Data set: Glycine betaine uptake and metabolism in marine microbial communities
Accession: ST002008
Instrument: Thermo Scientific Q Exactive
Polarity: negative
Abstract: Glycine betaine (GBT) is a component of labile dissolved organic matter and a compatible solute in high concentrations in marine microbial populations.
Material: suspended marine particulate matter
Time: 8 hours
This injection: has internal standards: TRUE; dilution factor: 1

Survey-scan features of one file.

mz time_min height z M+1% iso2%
178.0613 15.08 1.2e5 - - -
239.1053 15.08 1.1e5 - - -
190.9740 15.10 9.6e4 - - -
93.0081 15.13 5.5e5 - - -
65.9971 15.13 4.4e5 - - -
160.0507 15.13 3.1e5 - - -
108.0554 15.13 2.5e5 - - -
133.0589 15.13 2.1e5 - - -
184.0620 15.13 2.1e5 - - -
100.0391 15.13 2.1e5 - - -
139.0500 15.13 1.9e5 - - -
158.0462 15.13 1.9e5 - - -
150.0298 15.13 1.8e5 - - -
204.0885 15.13 1.7e5 - - -
60.9761 15.13 1.5e5 - - -
213.0885 15.13 1.4e5 - - -
60.9791 15.15 3.7e5 - - -
89.0132 15.15 2.3e5 - - -
141.0003 15.15 1.2e5 - - -
76.9687 15.16 1.7e5 - - -
95.9788 15.16 1.2e5 - - -
99.9245 15.18 8.9e4 - - -
166.0533 15.19 1.8e5 - - -
60.9739 15.19 1.6e5 - - -
130.0398 15.21 6.5e5 - - -
61.0358 15.21 3.3e5 - - -
61.0097 15.21 1.4e5 - - -
134.0348 15.22 9.7e5 - - -
120.0555 15.22 9.7e5 - - -
82.0397 15.22 9.1e5 - - -
105.0445 15.22 8.1e5 - - -
124.0504 15.22 8.0e5 - - -
150.0662 15.22 7.8e5 - - -
171.0667 15.22 7.7e5 - - -
123.0552 15.22 7.6e5 - - -
111.0551 15.22 7.3e5 - - -
157.0509 15.22 7.3e5 - - -
159.0666 15.22 7.1e5 - - -
107.0238 15.22 6.9e5 - - -
95.0238 15.22 6.9e5 - - -
110.0347 15.22 6.8e5 - - -
175.0617 15.22 6.4e5 - - -
133.0508 15.22 6.2e5 - - -
99.0187 15.22 5.8e5 - - -
186.0777 15.22 5.8e5 - - -
108.0190 15.22 5.8e5 - - -
162.0663 15.22 5.7e5 - - -
138.0661 15.22 5.5e5 - - -
189.0773 15.22 4.5e5 - - -
177.0773 15.22 4.5e5 - - -
121.0395 15.22 4.3e5 - - -
172.0619 15.22 3.9e5 - - -
137.0344 15.22 3.2e5 - - -
146.0713 15.22 2.9e5 - - -
166.0612 15.22 2.8e5 - - -
133.0396 15.22 2.7e5 - - -
135.0552 15.22 2.3e5 - - -
161.0823 15.22 2.0e5 - - -
164.0456 15.22 1.9e5 - - -
72.9918 15.22 1.6e5 - - -
225.0890 15.22 1.4e5 - - -
122.9663 15.22 1.2e5 - - -
101.0231 15.22 1.1e5 - - -
272.9240 15.24 1.4e5 - - -
61.9983 15.25 1.8e5 - - -
227.8313 15.27 2.3e5 - - -
117.9275 15.27 2.1e5 - - -
92.0493 15.27 1.8e5 - - -
246.9297 15.30 2.0e5 - - -
206.9518 15.30 1.6e5 - - -
60.9782 15.33 3.0e5 - - -
194.9051 15.33 1.6e5 - - -
171.1381 15.33 1.5e5 - - -
103.0024 15.35 1.3e5 - - -
161.0458 15.36 3.4e5 - - -
61.0039 15.36 2.7e5 - - -
165.0773 15.36 2.1e5 - - -
101.0343 15.36 1.4e5 - - -
174.0663 15.36 1.1e5 - - -
128.0341 15.36 1.0e5 - - -
227.8273 15.40 1.5e5 - - -
98.9655 15.40 1.2e5 - - -
272.9242 15.41 1.1e5 - - -
123.9009 15.41 1.1e5 - - -
60.8694 15.43 6.7e5 - - -
61.0174 15.44 4.6e5 - - -
60.9565 15.44 2.9e5 - - -
61.0274 15.46 1.9e5 - - -
141.0004 15.46 8.9e4 - - -
60.9794 15.51 2.9e5 - - -
61.0093 15.52 2.4e5 - - -
114.9349 15.54 1.6e5 - - -
100.0028 15.55 1.6e5 - - -
134.0713 15.55 1.3e5 - - -
129.0910 15.55 1.2e5 - - -
108.0554 15.55 1.1e5 - - -
280.9053 15.58 1.8e5 - - -
105.9346 15.60 1.1e5 - - -
209.0086 15.63 7.5e5 - - -
61.0266 15.63 2.7e5 - - -
61.0367 15.63 1.9e5 - - -
216.0885 15.63 1.5e5 - - -
256.9465 15.63 1.0e5 - - -
61.0271 15.66 2.4e5 - - -
165.0184 15.68 3.8e5 - - -
61.0009 15.69 9.4e5 - - -
115.0389 15.69 1.4e5 - - -
60.9666 15.71 9.4e5 - - -
105.0445 15.74 9.7e5 - - -
157.0510 15.74 9.5e5 - - -
107.0238 15.74 9.3e5 - - -
82.0398 15.74 9.2e5 - - -
150.0662 15.74 9.0e5 - - -
120.0555 15.74 9.0e5 - - -
95.0238 15.74 8.8e5 - - -
110.0347 15.74 8.2e5 - - -
159.0666 15.74 8.1e5 - - -
124.0504 15.74 8.1e5 - - -
123.0552 15.74 7.8e5 - - -
65.9971 15.74 7.6e5 - - -
108.0191 15.74 7.4e5 - - -
111.0551 15.74 6.8e5 - - -
189.0773 15.74 6.7e5 - - -
98.0235 15.74 6.5e5 - - -
97.0395 15.74 6.3e5 - - -
138.0661 15.74 6.2e5 - - -
76.9867 15.74 6.2e5 - - -
147.0666 15.74 6.2e5 - - -
76.0027 15.74 6.2e5 - - -
99.0187 15.74 6.1e5 - - -
177.0773 15.74 6.0e5 - - -
93.0081 15.74 5.7e5 - - -
125.0344 15.74 5.6e5 - - -
121.0395 15.74 5.4e5 - - -
149.0457 15.74 5.2e5 - - -
172.0620 15.74 5.1e5 - - -
69.0081 15.74 4.8e5 - - -
198.0778 15.74 4.5e5 - - -
137.0345 15.74 4.1e5 - - -
187.0617 15.74 3.9e5 - - -
161.0459 15.74 3.8e5 - - -
160.0507 15.74 3.6e5 - - -
166.0613 15.74 3.6e5 - - -
111.0188 15.74 3.6e5 - - -
173.0823 15.74 3.2e5 - - -
113.0344 15.74 3.2e5 - - -
96.0079 15.74 3.1e5 - - -
134.0713 15.74 3.1e5 - - -
152.0455 15.74 3.0e5 - - -
190.0727 15.74 2.9e5 - - -
200.0935 15.74 2.8e5 - - -
135.0553 15.74 2.8e5 - - -
115.0137 15.74 2.7e5 - - -
123.0188 15.74 2.7e5 - - -
91.0208 15.74 2.7e5 - - -
161.0823 15.74 2.7e5 - - -
205.0726 15.74 2.6e5 - - -
150.0299 15.74 2.6e5 - - -
164.0456 15.74 2.6e5 - - -
178.0613 15.74 2.6e5 - - -
120.0191 15.74 2.5e5 - - -
162.0775 15.74 2.5e5 - - -
140.0454 15.74 2.4e5 - - -
108.0554 15.74 2.4e5 - - -
151.0615 15.74 2.3e5 - - -
96.0555 15.74 2.2e5 - - -
84.0191 15.74 2.1e5 - - -
138.0298 15.74 2.1e5 - - -
94.0285 15.74 2.0e5 - - -
127.0501 15.74 2.0e5 - - -
164.0820 15.74 1.8e5 - - -
98.0346 15.74 1.8e5 - - -
185.0823 15.74 1.8e5 - - -
101.0343 15.74 1.8e5 - - -
165.0772 15.74 1.7e5 - - -
119.0602 15.74 1.6e5 - - -
191.0932 15.74 1.6e5 - - -
117.0186 15.74 1.6e5 - - -
138.0186 15.74 1.6e5 - - -
169.0511 15.74 1.4e5 - - -
211.0730 15.74 1.1e5 - - -
121.0507 15.76 7.9e5 - - -
171.0667 15.76 7.6e5 - - -
175.0616 15.76 7.5e5 - - -
130.0399 15.76 7.4e5 - - -
118.0398 15.76 7.1e5 - - -
133.0508 15.76 6.3e5 - - -
186.0777 15.76 6.1e5 - - -
90.0085 15.76 5.4e5 - - -
162.0663 15.76 5.2e5 - - -
202.0727 15.76 4.6e5 - - -
173.0460 15.76 4.0e5 - - -
144.0556 15.76 3.7e5 - - -
67.0289 15.76 3.3e5 - - -
184.0620 15.76 3.2e5 - - -
216.0886 15.76 2.9e5 - - -
146.0713 15.76 2.5e5 - - -
201.0775 15.76 2.5e5 - - -
228.0887 15.76 2.3e5 - - -
104.0242 15.76 2.3e5 - - -
